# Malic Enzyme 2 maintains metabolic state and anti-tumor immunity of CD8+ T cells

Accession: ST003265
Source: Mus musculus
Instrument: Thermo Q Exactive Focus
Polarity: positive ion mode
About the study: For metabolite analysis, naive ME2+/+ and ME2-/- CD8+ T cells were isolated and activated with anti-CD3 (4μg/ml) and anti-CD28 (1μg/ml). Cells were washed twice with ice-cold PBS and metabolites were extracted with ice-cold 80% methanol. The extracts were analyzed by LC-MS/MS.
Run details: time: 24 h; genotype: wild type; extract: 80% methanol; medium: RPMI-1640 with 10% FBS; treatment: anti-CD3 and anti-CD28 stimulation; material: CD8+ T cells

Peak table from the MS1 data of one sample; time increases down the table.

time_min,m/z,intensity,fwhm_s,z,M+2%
17.06,986.721,1.2e5,6,-,-
17.06,140.005,1.1e5,15,-,-
17.09,72.081,2.2e6,49,-,-
17.09,170.092,2.3e5,115,-,-
17.21,835.227,1.6e5,6,-,-
17.21,275.935,1.2e5,215,-,-
17.24,329.159,1.1e5,147,-,-
17.26,203.150,1.3e6,12,1,-
17.35,222.914,1.1e5,68,-,-
17.41,161.024,4.8e5,26,-,-
17.42,239.001,1.1e6,27,-,-
17.42,281.048,7.8e5,29,1,7
17.42,254.975,2.1e5,21,-,-
17.45,263.038,1.9e5,22,-,-
17.47,143.137,1.3e5,46,-,-
17.47,240.001,1.1e5,18,-,-
17.48,324.217,1.3e5,359,-,-
17.48,73.084,1.3e5,188,-,-
17.51,175.112,1.8e5,17,-,-
17.56,538.162,1.8e5,588,-,-
17.59,219.083,9.4e5,13,-,-
17.59,157.108,3.3e5,21,-,-
17.59,180.074,1.1e5,11,-,-
17.61,176.116,1.0e6,20,-,-
17.61,130.097,6.4e5,17,-,-
17.61,179.090,3.4e5,13,-,-
17.61,259.075,1.8e5,12,-,-
17.61,254.092,1.3e5,14,-,-
17.62,200.023,2.2e6,119,-,-
17.62,197.101,1.8e6,14,1,-
17.62,158.092,1.0e6,17,-,-
17.62,317.060,2.1e5,15,-,-
17.62,112.087,1.9e5,13,-,-
17.62,273.087,1.5e5,14,-,-
17.62,295.069,1.2e5,14,-,-
17.64,175.125,2.7e5,13,-,-
17.64,175.151,2.0e5,13,-,-
17.64,235.057,1.2e5,17,-,-
17.65,339.042,1.2e5,13,-,-
17.68,147.113,2.3e6,15,-,-
17.68,72.081,2.2e6,11,-,-
17.68,130.086,9.4e5,15,1,-
17.70,169.095,3.1e5,18,-,-
17.71,191.077,3.1e5,17,-,-
17.71,904.496,1.2e5,9,-,-
17.73,175.115,3.9e5,11,-,-
17.74,148.116,1.7e5,16,-,-
17.74,245.081,1.2e5,14,-,-
17.77,175.088,1.2e5,30,-,-
17.91,165.051,2.3e6,135,-,-
17.91,72.081,2.2e6,8,-,-
17.96,189.134,2.4e5,16,-,-
18.06,149.023,2.0e6,173,-,-
18.06,338.163,1.5e5,243,-,-
18.08,88.076,1.4e6,101,-,-
18.12,142.035,2.3e6,120,-,-
18.17,144.102,3.2e5,8,-,-
18.23,189.160,4.8e5,29,1,-
18.27,367.182,1.1e5,16,-,-
18.37,72.081,2.3e6,109,-,-
18.37,161.128,9.4e5,20,1,-
18.41,260.197,5.3e5,11,1,-
18.44,246.181,2.1e6,11,1,-
18.50,214.647,1.1e5,13,-,-
18.53,243.158,1.2e5,11,-,-
18.62,149.023,2.0e6,17,-,-
18.62,217.107,4.2e5,168,-,-
18.70,98.071,1.4e5,5,-,-
18.71,134.996,1.3e5,250,-,-
18.73,357.250,1.9e6,15,1,-
18.73,179.128,6.0e5,15,2,-
18.74,98.975,2.1e6,122,-,-
18.74,238.963,1.2e5,234,-,-
18.74,297.991,1.2e5,254,-,-
18.76,198.971,1.2e5,236,-,-
18.78,263.038,2.4e5,417,-,-
18.93,175.144,1.5e5,15,-,-
18.96,119.118,2.3e5,40,-,-
18.99,282.973,2.9e5,200,-,-
18.99,304.124,1.2e5,120,-,-
19.00,140.004,1.9e5,5,-,-
19.14,217.107,4.2e5,43,-,-
19.22,301.968,1.1e6,175,1,-
19.25,369.250,3.5e5,16,1,-
19.25,185.128,1.3e5,18,-,-
19.28,98.071,1.4e5,4,-,-
19.31,257.924,1.2e5,127,-,-
19.32,297.022,2.5e5,231,-,-
19.34,200.932,3.2e5,217,-,-
19.37,195.977,6.2e5,239,-,-
19.37,278.952,2.5e5,175,-,-
19.38,178.950,6.0e5,224,-,-
19.38,259.957,5.8e5,212,-,-
19.38,321.913,2.1e5,80,-,-
19.51,303.965,1.7e5,144,-,-
19.51,222.001,1.2e5,271,-,-
19.54,217.107,4.3e5,4,-,-
19.57,98.071,1.4e5,9,-,-
19.69,183.011,1.3e5,174,-,-
19.70,88.076,1.3e6,22,-,-
19.81,218.186,4.4e5,191,-,-
19.90,166.052,4.0e5,273,-,-
19.90,183.061,3.9e5,234,-,-
19.92,162.043,1.3e5,186,-,-
20.01,282.014,1.3e5,182,-,-
20.05,181.028,2.0e6,52,-,-
20.05,88.076,1.3e6,4,-,-
20.18,300.024,1.3e5,159,-,-
20.27,184.045,2.3e6,106,-,-
20.28,218.034,6.6e5,376,-,-
20.30,244.049,1.1e5,164,-,-
20.34,217.107,5.1e5,34,-,-
20.36,143.038,1.9e5,209,-,-
20.40,165.001,1.2e5,171,-,-
20.45,165.051,2.4e6,61,-,-
20.45,124.024,1.2e6,265,-,-
20.45,176.023,5.2e5,377,-,-
20.51,160.045,7.4e5,245,-,-
20.51,144.032,6.0e5,264,-,-
20.53,116.986,6.8e5,404,-,-
20.53,217.107,4.6e5,6,-,-
20.54,115.039,1.0e5,12,-,-
20.57,161.046,1.2e5,156,-,-
20.60,88.076,1.5e6,37,-,-
20.62,217.107,4.3e5,6,-,-
20.66,698.255,1.1e5,365,-,-
20.68,146.918,1.4e5,220,-,-
20.69,125.025,1.7e5,187,-,-
20.74,98.975,1.8e6,120,-,-
20.74,217.107,4.8e5,6,-,-
20.74,126.022,1.9e5,221,-,-
20.79,185.049,1.7e5,185,-,-
20.85,202.056,1.1e6,213,1,-
20.85,158.996,8.9e5,360,-,-
20.92,343.145,1.4e6,28,2,-
20.92,196.918,2.2e5,335,-,-
20.92,73.076,1.4e5,21,-,-
20.94,177.007,1.3e6,354,-,-
20.94,685.283,3.7e5,25,-,-
20.94,162.030,1.1e5,127,-,-
20.98,204.054,1.7e5,181,-,-
20.98,135.102,1.3e5,329,-,-
20.98,686.286,1.0e5,26,-,-
21.07,217.107,4.9e5,25,-,-
21.07,195.018,2.8e5,313,-,-
21.13,98.071,4.6e5,7,-,-
21.13,72.068,1.2e5,4,-,-
21.15,237.028,2.0e5,289,-,-
21.22,143.019,1.4e5,145,-,-
21.29,221.033,3.2e5,265,-,-
21.30,217.107,4.5e5,5,-,-
21.38,119.086,1.7e6,62,-,-
21.38,161.029,6.5e5,122,-,-
21.39,184.045,2.2e6,10,-,-
21.41,217.107,4.5e5,7,-,-
21.42,221.051,1.9e5,142,-,-
21.44,73.076,1.8e5,13,-,-
21.48,184.045,2.1e6,104,-,-
21.50,179.040,3.8e5,184,-,-
21.50,219.018,3.7e5,309,-,-
21.59,114.091,1.5e6,293,-,-
21.59,88.076,1.4e6,70,-,-
21.59,217.107,4.5e5,10,-,-
21.68,119.086,1.8e6,17,-,-
21.77,217.107,4.7e5,8,-,-
21.79,203.040,1.8e5,161,-,-
21.80,119.086,1.8e6,10,-,-
21.82,773.275,1.6e5,32,-,-
21.85,217.107,4.5e5,4,-,-
21.86,98.071,6.7e5,6,-,-
21.86,73.076,2.6e5,7,-,-
21.86,100.063,1.6e5,12,-,-
21.88,177.055,2.4e5,345,-,-
21.90,142.035,2.2e6,16,-,-
21.90,158.012,2.1e6,13,-,-
21.91,119.086,1.8e6,14,-,-
21.91,217.107,4.8e5,10,-,-
21.91,127.087,1.1e5,320,-,-
22.03,114.091,1.4e6,14,-,-
22.03,161.029,5.2e5,36,-,-
22.09,217.107,4.8e5,7,-,-
22.12,88.076,1.5e6,22,-,-
22.17,114.091,1.5e6,8,-,-
22.21,217.107,4.9e5,9,-,-
22.24,119.086,2.0e6,28,-,-
22.35,237.010,4.1e5,437,-,-
22.38,282.052,1.1e5,215,-,-
22.40,217.107,4.7e5,12,-,-
22.43,73.076,2.3e5,4,-,-
22.44,115.039,1.1e5,16,-,-
22.46,254.975,3.5e5,400,-,-
22.50,88.076,1.5e6,44,-,-
22.61,219.000,1.2e5,320,-,-
22.62,119.086,2.0e6,7,-,-
22.64,217.107,4.6e5,11,-,-
22.70,98.071,6.7e5,11,-,-
22.70,73.076,2.5e5,6,-,-
22.70,72.068,1.2e5,7,-,-
22.70,100.063,1.1e5,7,-,-
22.72,115.039,1.1e5,16,-,-
22.73,119.086,1.9e6,4,-,-
22.73,114.091,1.5e6,53,-,-
22.73,217.107,4.6e5,14,-,-
22.79,119.086,1.9e6,8,-,-
22.79,161.029,4.4e5,12,-,-
22.81,240.001,5.0e5,244,-,-
22.82,136.076,1.0e5,139,-,-
22.94,167.107,1.2e5,278,-,-
22.96,217.107,4.5e5,8,-,-
22.96,161.029,4.1e5,14,-,-
23.05,119.085,2.0e6,9,-,-
23.08,185.117,1.1e5,282,-,-
23.13,200.201,1.3e5,240,-,-
23.14,287.222,3.8e5,368,-,-
23.14,73.076,2.3e5,5,-,-
23.14,283.045,1.3e5,226,-,-
23.16,462.147,5.2e5,284,-,-
23.17,327.008,2.5e5,419,-,-
23.19,217.107,4.7e5,9,-,-
23.19,72.044,2.0e5,302,-,-
23.20,161.029,3.5e5,5,-,-
23.23,119.085,1.9e6,15,-,-
23.26,115.039,1.0e5,18,-,-
23.28,88.076,1.5e6,51,-,-
23.28,95.049,2.2e5,250,-,-
23.29,217.107,4.8e5,8,-,-
23.32,73.076,2.2e5,6,-,-
23.32,463.146,1.7e5,273,-,-
23.38,217.107,4.8e5,13,-,-
23.49,161.029,3.4e5,5,-,-
23.55,119.086,2.0e6,20,-,-
23.55,161.029,3.4e5,10,-,-
23.58,115.039,1.1e5,22,-,-
23.63,217.107,4.5e5,6,-,-
23.63,223.096,1.2e5,344,-,-
23.64,143.081,1.1e5,201,-,-
23.74,119.085,2.0e6,5,-,-
23.74,217.107,4.7e5,6,-,-
23.75,161.029,3.5e5,13,-,-
23.75,215.093,1.9e5,258,-,-
23.81,217.107,4.3e5,5,-,-
23.81,446.119,1.1e5,238,-,-
23.89,136.112,2.1e5,289,-,-
23.90,119.086,2.0e6,13,-,-
23.90,161.060,2.5e5,268,-,-
23.92,217.107,4.7e5,10,-,-
23.93,73.076,1.7e5,5,-,-
23.96,161.029,2.9e5,17,-,-
24.01,119.085,2.0e6,7,-,-
24.01,115.039,1.1e5,19,-,-
24.07,179.070,2.7e5,262,-,-
24.10,143.107,1.1e5,202,-,-
24.13,119.086,2.0e6,6,-,-
24.22,429.089,1.2e5,258,-,-
24.24,119.085,2.0e6,4,-,-
24.27,161.029,2.7e5,16,-,-
24.30,119.085,2.0e6,7,-,-
24.30,176.998,1.8e5,227,-,-
24.30,97.040,1.3e5,283,-,-
24.31,115.039,1.1e5,15,-,-
24.39,114.091,1.6e6,60,-,-
24.39,217.107,4.4e5,25,-,-
24.41,136.084,2.6e5,253,-,-
24.44,445.120,3.7e5,275,-,-
24.47,73.076,2.6e5,5,-,-
24.48,161.029,2.1e5,4,-,-
24.50,217.107,4.1e5,5,-,-
24.51,291.195,1.0e5,132,-,-
24.62,217.107,4.4e5,10,-,-
24.62,116.107,1.2e5,298,-,-
24.63,89.071,8.5e5,384,-,-
24.66,164.995,1.9e5,125,-,-
24.71,119.086,2.0e6,14,-,-
24.74,161.029,2.5e5,21,-,-
24.77,359.025,1.8e5,221,-,-
24.79,281.048,1.6e6,400,-,-
24.80,304.248,3.9e5,382,-,-
24.80,240.005,1.7e5,203,-,-
24.80,289.199,1.3e5,237,-,-
24.86,111.117,3.6e5,341,-,-
24.88,316.979,3.5e5,197,-,-
24.89,240.998,3.2e5,239,-,-
24.89,242.973,1.4e5,111,-,-
24.91,217.107,4.8e5,16,-,-
24.92,282.048,1.6e5,224,-,-
24.94,161.029,1.8e5,6,-,-
24.94,220.991,1.4e5,234,-,-
24.95,146.118,1.2e5,269,-,-
24.97,101.060,2.2e5,273,-,-
24.98,214.090,1.7e6,275,-,-
24.98,164.042,5.3e5,291,-,-
24.98,199.169,5.1e5,373,-,-
24.98,107.967,2.6e5,16,-,-
24.98,158.027,2.0e5,245,-,-
24.98,175.189,1.3e5,415,-,-
25.00,119.085,2.2e6,26,1,-
25.00,102.091,5.5e5,282,-,-
25.00,143.013,5.2e5,195,-,-
25.00,217.107,4.7e5,9,-,-
25.00,91.054,4.7e5,262,-,-
25.00,84.044,2.1e5,213,-,-
25.00,103.086,2.0e5,11,-,-
25.00,223.064,1.4e5,239,-,-
25.00,183.101,1.4e5,270,-,-
25.00,127.075,1.1e5,142,-,-
25.00,171.138,1.1e5,245,-,-
25.01,195.065,4.4e5,282,-,-
25.01,162.024,4.3e5,180,-,-
25.01,123.055,3.6e5,274,-,-
25.01,145.097,1.9e5,430,-,-
25.01,156.077,1.6e5,5,-,-
25.01,187.144,1.1e5,4,-,-
25.01,249.185,1.0e5,20,-,-
25.03,318.938,4.0e5,12,-,-
25.03,240.961,1.7e5,9,-,-
25.03,141.091,1.5e5,248,-,-
25.05,288.196,5.7e5,263,-,-
25.05,166.086,4.8e5,5,-,-
25.05,274.051,3.8e5,5,-,-
25.05,120.081,2.5e5,6,-,-
25.05,173.081,1.5e5,403,-,-
25.05,73.028,1.3e5,226,-,-
25.05,139.112,1.2e5,70,-,-
25.06,98.071,2.1e6,8,-,-
25.06,74.060,7.4e5,239,-,-
25.06,132.102,7.0e5,6,-,-
25.06,73.076,6.6e5,6,-,-
25.06,85.076,6.5e5,10,-,-
25.06,86.060,5.8e5,296,-,-
25.06,86.096,5.6e5,9,-,-
25.06,75.055,4.5e5,9,-,-
25.06,121.031,4.5e5,12,-,-
25.06,79.021,4.4e5,286,-,-
25.06,101.071,4.3e5,8,-,-
25.06,119.081,3.3e5,10,-,-
25.06,100.063,3.1e5,8,-,-
25.06,199.009,3.1e5,27,-,-
25.06,87.092,3.0e5,9,-,-
25.06,179.092,2.1e5,13,-,-
25.06,195.977,1.9e5,9,-,-
25.06,88.022,1.9e5,257,-,-
25.06,90.055,1.8e5,8,-,-
25.06,102.055,1.7e5,28,-,-
25.06,76.039,1.7e5,10,-,-
25.06,87.055,1.7e5,20,-,-
25.06,138.058,1.5e5,12,-,-
25.06,112.087,1.4e5,8,-,-
25.06,159.981,1.4e5,6,-,-
25.06,283.008,1.4e5,15,-,-
25.06,225.005,1.4e5,6,-,-
25.06,159.113,1.3e5,274,-,-
25.06,99.055,1.3e5,10,-,-
25.06,126.102,1.2e5,5,-,-
25.08,120.011,1.2e6,11,-,-
25.08,196.954,7.2e5,14,-,-
25.08,96.995,6.6e5,9,-,-
25.08,174.972,5.6e5,17,-,-
25.08,313.983,5.4e5,8,-,-
25.08,72.068,3.5e5,6,-,-
25.08,168.998,3.0e5,9,-,-
25.08,78.985,2.9e5,9,-,-
25.08,396.915,2.0e5,12,-,-
25.08,273.925,1.8e5,6,-,-
25.08,99.044,1.4e5,237,-,-
25.08,192.014,1.4e5,7,-,-
25.08,136.076,1.4e5,73,-,-
25.08,302.982,1.4e5,8,-,-
25.08,278.946,1.3e5,6,-,-
25.08,391.960,1.3e5,8,-,-
25.08,113.060,1.2e5,249,-,-
25.08,107.049,1.1e5,200,-,-
25.09,352.909,3.3e5,11,-,-
25.09,275.931,2.2e5,11,-,-
25.09,312.987,1.7e5,6,-,-
25.09,269.976,1.6e5,8,-,-
25.09,474.893,1.2e5,8,-,-
25.11,208.991,7.5e5,27,-,-
25.11,178.950,1.6e5,15,-,-
25.11,290.905,1.5e5,7,-,-
25.11,167.037,1.3e5,10,-,-
25.11,131.070,1.1e5,74,-,-
25.12,274.931,1.4e6,12,-,-
25.12,191.073,2.5e5,15,-,-
25.12,552.870,1.2e5,8,-,-
25.12,188.070,1.0e5,6,-,-
25.14,88.076,1.7e6,124,-,-
25.14,189.058,3.7e5,15,-,-
25.14,197.988,3.1e5,45,-,-
25.14,342.975,2.3e5,17,-,-
25.14,276.928,1.5e5,9,-,-
25.15,165.021,2.8e5,13,-,-
25.15,501.199,1.4e5,58,-,-
25.15,188.139,1.3e5,17,-,-
25.15,172.097,1.3e5,265,-,-
25.17,219.047,1.9e6,11,1,-
25.17,236.074,7.1e5,12,-,-
25.17,245.175,2.9e5,434,-,-
25.17,234.133,1.1e5,384,-,-
25.18,329.005,2.4e5,502,-,-
25.18,906.743,2.3e5,5,-,-
